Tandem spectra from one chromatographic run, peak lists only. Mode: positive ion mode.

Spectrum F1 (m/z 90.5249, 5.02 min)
**S (over 50%)** 88.0223 79.0189
**M (15 to 50%)** 87.0118

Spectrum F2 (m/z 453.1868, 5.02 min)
**S (over 50%)** 453.1910 451.2580
**M (15 to 50%)** 253.1291 391.8511 451.2910 281.1589 313.1592 366.1823 143.1210 267.0966 349.2526 381.1271 446.1923 121.0388

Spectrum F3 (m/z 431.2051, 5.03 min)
**S (over 50%)** 133.0643 297.1327
**M (15 to 50%)** 429.2457 298.2739 298.1389 405.2239 333.1921 147.0596 219.8011 95.0825 147.1151 344.2016 235.2041 387.9018

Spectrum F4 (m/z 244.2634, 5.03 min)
**S (over 50%)** 244.2638
**M (15 to 50%)** 217.0099 197.1571 170.8837 153.1231 179.1051 169.0984 214.1026 178.9879 109.0151 151.1104
**W (up to 15%)** 227.2663 226.2474 203.1343

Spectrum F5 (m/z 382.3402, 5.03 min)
**S (over 50%)** 382.3448
**M (15 to 50%)** 349.2921 352.1447 248.1353 159.0379 132.9812 291.1879 330.2814 197.0677 296.1981 177.1687 349.2005 365.2802 341.3387

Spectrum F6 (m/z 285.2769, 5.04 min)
**S (over 50%)** 285.2803
**M (15 to 50%)** 179.0624 122.1053 275.1545 262.1338 241.9545 143.0639 196.0743 267.2007 90.9749 143.1068 173.0498 268.2656 163.0078

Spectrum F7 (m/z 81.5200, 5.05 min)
**S (over 50%)** 79.0176 79.5237
**M (15 to 50%)** 79.3662 78.9784 79.0810

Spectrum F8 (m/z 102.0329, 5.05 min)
**S (over 50%)** 79.0163 88.0231
**M (15 to 50%)** 97.0290
**W (up to 15%)** 100.0335 82.0246 91.0243 82.1148 100.0876 82.8939 88.1012 88.0620 79.0757 90.9360

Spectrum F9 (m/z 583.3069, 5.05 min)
**S (over 50%)** 581.3483 211.0906 133.0800 395.2204 323.1947 226.2116 137.1002 383.1114 411.2234 197.0873 121.1067 115.0796 209.0714 546.7412

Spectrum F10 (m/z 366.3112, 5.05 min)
**S (over 50%)** 366.3131
**M (15 to 50%)** 320.2531 319.0720 337.2883 233.0756 356.1673 227.1284 302.2468 303.1539 345.1994 109.0608 303.2331 213.2038 250.1868

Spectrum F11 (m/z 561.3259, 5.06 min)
**S (over 50%)** 525.3034 561.3309 401.2103 543.3157 228.1283 227.1315 272.1423 191.0050 329.2046 451.2640 465.2460 541.8382 559.3240
**M (15 to 50%)** 281.1890

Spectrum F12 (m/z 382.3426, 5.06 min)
**S (over 50%)** 382.3437 348.2884
**M (15 to 50%)** 320.2981 305.2812 153.1700 155.0997 339.3269 271.1550 345.2438 317.2084 346.1133 331.2857 95.1039 128.1198

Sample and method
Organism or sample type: Homo sapiens
MS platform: maXis
Study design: Molecular traces left on hands and phones were sampled from volunteers, repeated 4 months after a first collection. The study asks how stable personal skin and lifestyle chemistry is on hands and phones over time.
Extract: ethanol-water (1:1)
Time: 4 months after first collection (Time2)
Method: maXis Impact, ESI positive
Material: phone surface swab
Project: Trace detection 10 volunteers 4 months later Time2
